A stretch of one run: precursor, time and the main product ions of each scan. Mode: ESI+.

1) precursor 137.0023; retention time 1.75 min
70.025:3 73.997:8 77.984:24 78.010:5 78.995:9 86.003:32 86.993:48 87.069:4 87.927:6 87.998:11 92.117:6 94.984:6 95.009:100 95.077:2 96.001:63 97.007:10 98.067:3 99.007:4 99.988:6 100.001:5 100.934:4 104.014:38 105.006:9 107.989:4 108.009:4 108.998:3 113.019:4 116.008:12 116.958:2 118.955:5

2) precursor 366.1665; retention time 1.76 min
71.009:6 72.081:29 77.039:4 89.022:4 91.052:9 107.049:14 108.052:7 109.053:5 110.085:5 119.050:13 131.050:8 133.155:4 134.060:8 135.046:14 135.069:34 136.077:100 142.072:6 146.063:7 148.077:13 158.063:8 160.073:5 162.067:5 176.078:12 186.057:4 204.070:7 206.080:7 229.077:8 233.091:6 250.071:55 251.076:4 268.080:6 304.163:5 338.182:5 349.138:34 350.148:5 366.166:74

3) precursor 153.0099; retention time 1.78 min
74.926:8 78.997:52 79.021:18 88.994:8 91.987:5 97.008:100 101.016:22 104.996:22 106.974:11 108.990:12 109.014:10 109.995:6 110.019:26 114.005:4 115.019:4 118.016:32 120.999:4 122.971:12 123.007:20 125.956:3 132.012:6 138.964:5 140.980:35 141.015:24 141.987:11 142.996:5 143.969:11 150.928:5 150.961:4

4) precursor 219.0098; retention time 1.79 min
90.949:2 92.976:3 97.007:8 97.989:3 100.937:2 120.981:6 125.972:3 132.963:3 134.961:3 138.964:4 140.998:12 141.989:3 142.976:5 143.926:3 143.983:38 144.985:3 150.952:3 152.961:5 157.011:5 159.008:100 164.027:3 164.965:3 176.973:4 177.020:2 200.999:10

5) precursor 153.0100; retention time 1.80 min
72.937:4 74.984:5 78.998:25 79.018:4 88.966:8 88.993:6 90.948:5 90.981:9 90.999:7 92.009:6 97.008:100 99.011:4 100.005:6 101.013:39 104.958:6 104.995:6 105.970:5 106.979:4 107.012:5 108.990:7 110.020:31 115.027:6 116.972:4 118.016:12 118.973:4 122.969:5 123.011:18 123.975:6 125.957:4 132.015:6 139.001:7 140.982:13 141.017:39 141.983:4 142.997:6 150.958:6

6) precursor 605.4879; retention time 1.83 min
123.992:3 137.924:6 150.953:7 152.948:38 153.947:5 155.002:2 155.933:12 168.963:9 170.915:3 170.959:100 172.956:3 173.944:11 188.969:18 234.951:3 245.938:3 247.931:10 248.917:3 265.943:3 299.924:3 320.928:3 321.932:6 330.970:3 453.951:3 489.478:4 536.482:5 536.986:3 544.490:3 545.489:78 545.984:7 546.501:5 546.986:3 557.005:3 565.985:3 575.486:8 575.998:3 576.500:3

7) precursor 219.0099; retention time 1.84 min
78.997:8 97.010:8 99.006:17 100.945:3 112.940:2 117.012:3 120.938:3 122.985:9 125.971:8 133.909:2 133.969:3 134.959:13 140.013:3 140.997:21 141.989:4 142.953:2 143.932:4 143.985:29 147.985:3 152.967:6 157.031:3 158.958:9 159.006:100 160.008:9 161.994:3 164.026:3 177.019:2 178.944:8 188.960:3 203.983:4 219.008:14

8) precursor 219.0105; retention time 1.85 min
78.997:4 97.006:12 102.944:5 104.978:3 113.964:5 118.986:4 120.992:6 122.984:4 123.012:3 125.975:3 134.963:12 138.956:6 140.995:36 143.906:8 143.930:16 143.982:66 144.974:5 149.056:5 152.963:5 158.954:25 159.007:100 161.000:4 161.061:4 164.016:3 168.966:3 174.984:5 176.985:5 178.926:5 195.995:2 200.999:3 201.027:5 219.011:27

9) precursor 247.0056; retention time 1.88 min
78.984:3 90.903:39 99.005:11 108.916:15 109.978:12 118.902:3 120.939:4 123.030:5 125.002:28 125.971:8 126.926:21 134.921:3 140.996:21 143.012:65 143.983:42 150.978:4 153.896:25 156.980:5 159.007:98 160.006:4 161.006:8 161.998:7 166.997:3 168.864:3 168.918:46 168.993:32 171.904:56 171.976:7 173.900:7 185.006:3 186.928:100 187.001:83 189.914:26 190.916:3 204.943:11 231.015:3

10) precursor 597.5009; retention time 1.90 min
95.010:3 136.976:7 154.985:10 168.962:2 170.959:7 172.998:9 247.935:9 250.910:3 299.915:3 342.925:2 413.934:3 433.943:4 442.496:6 451.454:3 451.493:14 452.004:5 453.943:3 454.953:3 498.493:10 498.996:4 507.504:7 519.494:32 520.004:4 520.403:2 520.487:3 528.499:100 529.003:24 529.501:7 537.506:18 538.000:7 545.494:3 545.959:11 546.952:3 558.493:3 565.970:6 566.997:2

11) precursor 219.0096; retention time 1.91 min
72.936:6 80.993:4 90.989:3 97.007:5 99.002:5 100.915:4 108.992:3 110.989:5 117.006:4 120.989:3 122.986:16 125.972:12 131.993:4 133.065:4 134.957:5 138.947:5 139.028:4 140.968:5 140.997:34 141.953:3 141.987:9 142.979:5 143.927:4 143.986:51 145.982:3 150.007:5 150.957:4 152.968:6 157.013:4 158.956:5 159.007:100 168.952:3 175.005:4 176.970:6 186.942:5 201.000:8

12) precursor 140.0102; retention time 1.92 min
78.996:21 80.023:8 80.981:16 97.008:100 99.003:36 101.004:10 101.996:9 106.953:6 110.010:11 112.989:7 116.010:12 121.991:7 124.965:39 125.004:11 125.959:3 126.972:7 134.956:6

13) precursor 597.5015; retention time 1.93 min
95.010:16 136.974:7 152.945:4 154.985:4 170.961:8 172.995:7 188.967:4 205.106:3 247.937:8 256.961:4 339.937:3 395.480:7 395.716:3 433.928:3 451.492:7 452.009:5 453.951:6 489.494:5 498.496:14 507.500:9 519.493:68 519.702:4 519.993:14 528.388:3 528.497:100 528.727:5 528.996:30 529.498:17 530.005:4 536.506:3 537.506:17 538.007:4 545.991:7 546.494:3 565.971:12 566.962:4

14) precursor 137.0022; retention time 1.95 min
69.975:2 72.944:2 77.000:2 77.985:11 78.013:5 78.994:5 79.026:3 80.013:2 86.004:21 86.025:3 86.912:4 86.992:57 87.929:7 88.002:2 88.914:2 95.009:100 95.133:3 95.998:65 97.005:19 98.971:3 99.006:6 100.997:2 102.954:9 104.014:52 105.008:10 106.003:3 109.989:2 116.008:10 116.998:3 118.003:2 118.993:6 119.923:3 120.000:3 120.964:7

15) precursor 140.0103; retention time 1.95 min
78.995:26 80.988:18 86.995:15 88.951:8 88.992:15 96.011:12 97.006:100 99.003:48 104.960:8 106.953:7 106.975:9 119.015:13 122.947:7 124.964:23 124.998:5 127.943:9

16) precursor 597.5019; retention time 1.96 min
88.970:2 95.012:2 136.974:6 154.984:11 170.957:4 172.996:5 245.927:3 246.922:4 342.892:2 360.913:2 405.111:3 442.485:10 451.490:7 489.492:3 498.491:6 507.499:8 508.002:5 508.497:3 519.494:18 519.680:2 519.999:4 528.497:100 528.736:2 529.001:23 529.503:8 529.997:3 537.504:16 538.006:3 545.966:2 565.968:10 566.986:3

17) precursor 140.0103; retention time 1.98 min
77.021:20 77.988:13 78.014:28 78.993:16 79.021:8 80.981:23 88.995:51 93.918:9 95.012:17 95.983:11 97.007:100 99.009:19 101.994:26 104.959:14 104.998:7 110.009:13 110.986:14 122.988:10 124.965:21 132.002:15 140.008:10

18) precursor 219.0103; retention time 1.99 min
78.999:3 90.001:2 97.006:2 99.002:4 99.908:3 100.005:3 120.935:2 125.019:2 125.972:11 128.063:5 134.957:3 140.996:14 143.984:26 145.978:4 152.964:3 158.955:5 159.008:100 160.963:2 174.948:2 188.011:2 219.013:6

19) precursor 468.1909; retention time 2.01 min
103.023:15 112.029:84 112.992:42 121.033:9 131.003:47 131.047:10 133.066:57 141.041:12 143.086:20 145.065:52 147.082:10 149.014:39 150.044:9 160.049:9 161.097:18 163.075:19 167.025:27 169.052:41 171.079:12 178.058:42 189.095:10 207.037:17 213.071:9 219.033:11 225.047:15 226.079:19 235.079:20 237.044:62 239.064:11 244.088:100 245.094:15 255.058:18 263.059:41 281.069:43 299.081:17 356.142:9

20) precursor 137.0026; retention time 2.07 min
71.008:4 74.930:3 77.003:5 77.988:16 78.965:2 79.019:3 86.003:49 86.959:4 86.993:100 87.026:2 87.045:4 95.009:80 95.126:3 95.999:63 97.004:10 98.990:3 102.929:2 104.014:46 105.004:3 107.980:3 108.138:2 116.007:15 118.949:11 118.996:7 125.012:5 134.943:3

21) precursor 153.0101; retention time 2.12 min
74.932:5 78.997:10 87.955:11 88.980:3 90.978:7 94.970:3 97.008:100 100.993:4 101.014:24 101.034:5 104.959:11 104.995:14 106.970:4 106.987:6 108.999:9 111.009:6 111.995:4 114.993:7 115.019:3 118.015:13 119.989:5 120.989:3 122.943:5 122.969:7 123.010:28 124.987:9 126.999:3 132.016:4 136.932:5 139.001:5 140.964:11 140.983:33 141.016:30 141.989:17 142.974:4 150.965:9

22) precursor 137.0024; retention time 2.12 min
69.981:2 76.998:3 77.990:12 78.014:3 86.003:15 86.993:90 87.923:3 95.010:100 95.999:58 97.005:10 99.002:2 102.933:2 104.014:71 104.985:3 105.012:3 107.001:3 108.010:3 109.989:3 115.989:2 116.007:6 120.965:2 125.010:6

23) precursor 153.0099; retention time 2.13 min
72.930:3 78.996:11 79.023:4 88.982:5 90.904:3 90.979:9 95.018:3 96.988:8 97.008:100 100.998:11 101.012:15 104.961:5 104.993:5 106.974:6 107.007:3 108.144:3 108.958:3 108.994:3 109.010:10 109.061:4 110.021:18 115.018:3 118.016:10 120.988:3 122.968:10 123.010:16 123.965:5 127.001:8 132.960:5 137.931:4 138.999:10 139.083:3 140.983:27 141.017:22 145.956:4 150.957:5

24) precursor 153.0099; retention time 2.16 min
75.006:5 78.996:23 80.023:5 88.979:7 88.993:10 90.948:8 90.976:11 92.005:5 97.008:100 100.005:6 101.016:21 104.013:6 104.997:16 107.004:6 108.988:7 109.012:34 110.020:10 112.020:6 115.018:4 118.018:25 122.971:15 123.009:22 123.040:7 127.002:5 132.012:8 132.968:5 135.917:4 138.117:5 138.981:5 139.006:11 140.012:4 140.979:43 141.988:5 142.954:5 142.997:4 150.967:6

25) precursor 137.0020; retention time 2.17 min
69.999:3 73.979:3 74.012:2 77.988:25 80.014:3 86.003:22 86.021:3 86.063:4 86.992:51 87.996:8 91.947:2 92.981:3 93.034:4 94.027:3 95.009:100 96.000:56 97.004:2 99.003:3 99.058:3 102.951:6 104.015:81 105.019:7 107.995:4 108.011:7 108.999:3 113.017:3 116.008:8 120.967:5 125.013:3

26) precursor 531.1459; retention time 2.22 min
92.937:88 95.013:40 117.035:50 127.115:56 132.050:59 132.960:47 134.960:50 136.975:54 147.042:71 150.147:71 154.988:86 163.017:49 163.156:54 166.058:82 172.992:57 173.134:56 184.066:40 189.008:62 196.068:41 214.987:100 220.925:41 249.042:67 250.065:70 268.109:77 271.043:65 278.064:53 283.079:46 287.825:57 302.023:66 342.040:48 351.102:70 365.881:50 376.113:49 432.872:51 452.264:46 470.996:40

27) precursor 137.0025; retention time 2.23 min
71.008:3 76.998:6 77.987:20 78.076:4 78.111:3 81.976:4 86.004:40 86.994:81 87.929:3 88.006:4 89.916:3 94.040:4 95.010:100 95.999:73 96.983:3 97.004:14 100.941:5 102.129:3 103.939:3 104.015:73 105.012:3 106.893:3 107.002:3 107.991:5 108.012:3 116.007:14 116.993:3 118.949:3 120.965:2 125.011:3 132.960:2

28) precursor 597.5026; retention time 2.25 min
136.977:4 154.988:12 159.047:4 159.082:4 168.963:5 170.955:4 172.999:7 247.933:4 259.114:4 299.896:4 299.928:5 342.931:6 403.099:5 433.494:5 433.929:6 442.487:5 451.496:6 453.955:4 489.495:6 498.495:9 507.502:16 519.496:39 519.661:6 519.735:4 519.997:4 528.499:100 528.996:12 529.487:4 529.522:3 537.512:13 537.999:7 540.005:4 545.971:5 553.152:3 565.951:4 566.960:7

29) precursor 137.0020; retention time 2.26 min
76.998:5 77.988:23 78.014:2 86.002:14 86.994:56 87.018:2 87.999:4 90.952:2 94.974:3 95.009:100 95.080:3 95.999:73 96.990:4 99.003:3 99.990:2 100.986:2 102.951:5 104.016:27 105.016:4 107.003:8 108.013:3 109.990:5 116.007:6 116.995:3 125.011:3 127.005:2

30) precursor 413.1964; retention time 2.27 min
128.062:28 143.086:28 145.065:85 157.067:21 159.084:33 171.081:100 201.095:31 215.089:30 217.108:23 219.081:36 221.098:28 231.082:50 233.098:27 235.078:36 236.083:41 245.095:36 247.079:52 248.083:86 249.094:67 257.096:39 259.109:28 261.093:92 262.099:44 263.105:44 264.119:33 271.074:24 273.089:37 274.099:42 275.109:49 285.095:35 287.108:62 289.122:68 292.111:27 302.133:26 303.143:73 347.171:33

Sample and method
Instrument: Maxis II HD Bruker q-TOF
Study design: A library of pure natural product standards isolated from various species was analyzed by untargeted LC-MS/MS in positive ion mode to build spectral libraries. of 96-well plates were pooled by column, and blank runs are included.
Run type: standard
Data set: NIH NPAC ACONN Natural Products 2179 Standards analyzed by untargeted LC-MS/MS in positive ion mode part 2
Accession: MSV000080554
